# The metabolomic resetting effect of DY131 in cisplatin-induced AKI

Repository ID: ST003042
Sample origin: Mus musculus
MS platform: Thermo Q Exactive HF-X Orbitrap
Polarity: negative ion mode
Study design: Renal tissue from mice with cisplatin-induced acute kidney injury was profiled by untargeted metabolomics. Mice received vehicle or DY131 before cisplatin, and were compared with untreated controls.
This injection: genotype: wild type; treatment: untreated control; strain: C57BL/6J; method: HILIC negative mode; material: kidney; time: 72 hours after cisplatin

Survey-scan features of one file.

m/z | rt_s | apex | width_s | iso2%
282.251 | 449 | 2.2e4 | 5 | -
295.227 | 449 | 2.1e4 | 6 | -
501.053 | 450 | 2.4e5 | 4 | -
428.059 | 450 | 7.7e4 | 4 | -
208.001 | 450 | 6.8e4 | 6 | -
191.019 | 450 | 6.3e4 | 40 | -
100.003 | 450 | 2.6e4 | 23 | -
160.910 | 450 | 2.4e4 | 21 | -
116.070 | 451 | 1.2e5 | 135 | -
184.001 | 451 | 1.1e5 | 6 | -
405.072 | 451 | 9.6e4 | 4 | -
231.968 | 451 | 7.6e4 | 3 | -
284.267 | 451 | 2.3e4 | 31 | -
274.104 | 452 | 1.8e5 | 4 | -
248.983 | 452 | 9.7e4 | 9 | -
125.034 | 452 | 4.2e4 | 18 | -
328.940 | 453 | 1.2e5 | 5 | -
287.017 | 453 | 1.1e5 | 7 | -
384.985 | 453 | 4.1e4 | 6 | -
104.034 | 453 | 2.3e4 | 39 | -
168.990 | 454 | 1.2e5 | 7 | -
496.073 | 454 | 9.4e4 | 5 | -
336.036 | 454 | 8.0e4 | 4 | -
85.003 | 454 | 6.7e4 | 34 | -
79.956 | 454 | 6.5e4 | 7 | -
303.035 | 454 | 6.5e4 | 4 | -
290.956 | 454 | 5.9e4 | 6 | -
266.958 | 454 | 1.5e5 | 6 | -
261.001 | 456 | 1.5e5 | 14 | -
760.068 | 456 | 1.3e5 | 4 | -
834.114 | 456 | 9.4e4 | 4 | -
100.003 | 456 | 3.2e4 | 18 | -
185.081 | 456 | 3.2e4 | 16 | -
305.968 | 456 | 2.8e4 | 12 | -
370.960 | 457 | 1.2e5 | 6 | -
359.050 | 457 | 1.1e5 | 5 | -
296.914 | 457 | 5.5e4 | 4 | -
290.967 | 457 | 5.0e4 | 8 | -
308.978 | 457 | 4.7e4 | 9 | -
176.034 | 457 | 4.5e4 | 15 | -
278.967 | 458 | 2.4e5 | 5 | -
338.934 | 458 | 1.2e5 | 5 | -
254.958 | 458 | 1.2e5 | 6 | -
90.026 | 458 | 8.9e4 | 232 | -
270.931 | 458 | 6.4e4 | 7 | -
329.004 | 458 | 5.7e4 | 4 | -
218.946 | 458 | 4.0e4 | 8 | -
129.018 | 459 | 2.0e5 | 5 | -
85.028 | 459 | 1.0e5 | 7 | -
419.541 | 459 | 6.4e4 | 7 | -
238.905 | 459 | 5.4e4 | 7 | -
252.914 | 459 | 4.2e4 | 8 | -
122.975 | 459 | 3.5e4 | 18 | -
294.935 | 459 | 1.7e4 | 7 | -
164.070 | 459 | 1.6e4 | 6 | -
194.021 | 460 | 1.4e5 | 13 | -
326.978 | 460 | 1.4e5 | 6 | -
214.012 | 460 | 6.9e4 | 5 | -
401.025 | 460 | 5.3e4 | 5 | -
368.999 | 460 | 4.4e4 | 4 | -
211.000 | 461 | 7.3e4 | 9 | -
553.047 | 461 | 5.2e4 | 3 | -
618.086 | 461 | 4.6e4 | 5 | -
463.016 | 462 | 1.1e5 | 6 | -
495.042 | 462 | 1.0e5 | 5 | -
273.001 | 462 | 9.6e4 | 7 | -
317.109 | 462 | 7.8e4 | 5 | -
647.064 | 462 | 6.5e4 | 4 | -
413.022 | 462 | 4.3e4 | 4 | -
102.018 | 462 | 3.2e4 | 15 | -
91.029 | 462 | 3.1e4 | 50 | -
276.951 | 462 | 2.6e4 | 9 | -
210.016 | 462 | 2.4e4 | 5 | -
213.027 | 463 | 1.3e5 | 5 | -
274.056 | 463 | 9.7e4 | 5 | -
196.001 | 463 | 6.3e4 | 7 | -
309.856 | 463 | 2.8e4 | 15 | -
446.070 | 464 | 1.4e5 | 4 | -
226.012 | 464 | 1.2e5 | 12 | -
312.855 | 464 | 4.9e4 | 13 | -
266.088 | 464 | 3.2e4 | 6 | -
367.027 | 464 | 3.1e4 | 7 | -
330.996 | 464 | 2.9e4 | 11 | -
287.953 | 464 | 2.4e4 | 5 | -
86.023 | 464 | 2.1e4 | 8 | -
163.024 | 464 | 1.9e4 | 7 | -
621.084 | 465 | 7.5e4 | 5 | -
189.039 | 465 | 5.5e4 | 8 | -
82.953 | 465 | 5.0e4 | 15 | -
225.027 | 465 | 5.0e4 | 7 | -
195.050 | 465 | 4.2e4 | 15 | -
360.083 | 465 | 3.7e4 | 8 | -
603.073 | 465 | 3.1e4 | 5 | -
240.870 | 465 | 1.6e4 | 9 | -
129.054 | 466 | 6.2e4 | 6 | -
271.104 | 466 | 4.1e4 | 4 | -
243.038 | 466 | 4.0e4 | 5 | -
168.042 | 466 | 3.8e4 | 5 | -
118.040 | 466 | 2.5e4 | 14 | -
250.144 | 466 | 2.4e4 | 24 | -
177.039 | 466 | 2.4e4 | 11 | -
308.855 | 466 | 2.2e4 | 9 | -
244.022 | 467 | 9.1e4 | 9 | -
398.015 | 467 | 5.3e4 | 7 | -
380.998 | 467 | 4.1e4 | 4 | -
145.049 | 467 | 3.1e4 | 18 | -
181.985 | 467 | 2.3e4 | 12 | -
180.066 | 467 | 2.0e4 | 6 | -
182.996 | 467 | 1.6e4 | 6 | -
186.113 | 467 | 1.4e4 | 7 | -
695.085 | 468 | 1.5e5 | 4 | -
369.022 | 468 | 8.3e4 | 6 | -
166.974 | 468 | 8.1e4 | 5 | -
157.122 | 468 | 5.7e4 | 9 | -
376.979 | 468 | 4.6e4 | 3 | -
659.057 | 468 | 4.4e4 | 3 | -
378.079 | 468 | 3.7e4 | 5 | -
172.957 | 468 | 3.7e4 | 5 | -
258.038 | 468 | 3.3e4 | 8 | -
519.052 | 468 | 2.8e4 | 4 | -
160.910 | 468 | 2.0e4 | 20 | -
399.008 | 468 | 1.7e4 | 5 | -
243.027 | 468 | 8.9e4 | 4 | -
184.984 | 468 | 7.7e4 | 5 | -
455.046 | 468 | 4.3e4 | 7 | -
242.006 | 468 | 4.1e4 | 5 | -
173.081 | 468 | 3.2e4 | 4 | -
209.029 | 468 | 2.4e4 | 20 | -
415.989 | 468 | 2.4e4 | 7 | -
418.042 | 468 | 1.5e4 | 7 | -
378.994 | 469 | 1.8e5 | 4 | -
268.013 | 469 | 1.1e5 | 3 | -
288.949 | 469 | 8.0e4 | 14 | -
241.022 | 469 | 5.7e4 | 4 | -
156.000 | 469 | 3.4e4 | 20 | -
306.856 | 469 | 3.4e4 | 14 | -
320.028 | 469 | 3.3e4 | 4 | -
310.854 | 469 | 2.8e4 | 15 | -
253.217 | 469 | 2.3e4 | 8 | -
338.038 | 470 | 1.5e5 | 6 | -
199.000 | 470 | 8.0e4 | 7 | -
497.023 | 470 | 7.0e4 | 7 | -
587.029 | 470 | 2.9e4 | 7 | -
158.909 | 470 | 2.3e4 | 8 | -
311.856 | 470 | 1.9e4 | 12 | -
337.055 | 470 | 1.7e4 | 5 | -
231.027 | 471 | 1.4e5 | 5 | -
246.061 | 471 | 1.1e5 | 3 | -
311.001 | 471 | 1.1e5 | 4 | -
152.958 | 471 | 2.6e4 | 4 | -
168.990 | 473 | 2.0e5 | 6 | -
266.958 | 473 | 1.7e5 | 6 | -
296.968 | 473 | 2.6e4 | 5 | -
293.176 | 473 | 1.6e4 | 17 | -
661.074 | 474 | 1.1e5 | 5 | -
445.016 | 474 | 7.4e4 | 7 | -
95.951 | 474 | 5.6e4 | 73 | -
184.001 | 474 | 4.4e4 | 7 | -
555.064 | 474 | 3.8e4 | 4 | -
98.955 | 475 | 2.2e5 | 11 | -
196.894 | 475 | 2.0e5 | 9 | -
406.050 | 475 | 8.7e4 | 4 | -
512.822 | 475 | 4.3e4 | 8 | -
412.882 | 475 | 4.2e4 | 5 | -
257.006 | 475 | 3.6e4 | 22 | -
271.999 | 475 | 3.0e4 | 5 | -
278.949 | 475 | 2.8e4 | 6 | -
210.016 | 475 | 2.5e4 | 8 | -
197.894 | 475 | 2.4e4 | 5 | -
159.964 | 475 | 1.9e4 | 5 | -
414.845 | 476 | 1.2e5 | 8 | -
334.879 | 476 | 6.4e4 | 10 | -
102.055 | 476 | 4.1e4 | 13 | -
292.922 | 477 | 1.3e5 | 8 | -
190.035 | 477 | 7.8e4 | 4 | -
314.905 | 477 | 7.7e4 | 9 | -
158.924 | 477 | 4.7e4 | 11 | -
176.034 | 477 | 3.2e4 | 20 | -
162.055 | 477 | 3.0e4 | 57 | -
233.154 | 477 | 2.8e4 | 17 | -
174.946 | 478 | 2.2e5 | 17 | -
294.962 | 478 | 1.5e5 | 5 | -
259.022 | 478 | 1.2e5 | 9 | -
350.999 | 478 | 7.4e4 | 4 | -
86.024 | 478 | 2.1e4 | 6 | -
234.941 | 479 | 1.4e5 | 5 | -
481.027 | 479 | 2.8e4 | 5 | -
196.037 | 480 | 1.9e5 | 14 | -
276.004 | 480 | 5.7e4 | 14 | -
223.986 | 480 | 5.4e4 | 6 | -
580.057 | 480 | 4.7e4 | 6 | -
132.029 | 481 | 1.2e5 | 5 | -
254.913 | 481 | 8.7e4 | 9 | -
677.111 | 481 | 7.9e4 | 4 | -
320.989 | 481 | 6.6e4 | 5 | -
360.035 | 482 | 1.8e5 | 5 | -
317.146 | 482 | 2.7e4 | 5 | -
322.957 | 482 | 2.0e5 | 3 | -
153.006 | 482 | 9.1e4 | 5 | -
217.119 | 482 | 7.3e4 | 6 | -
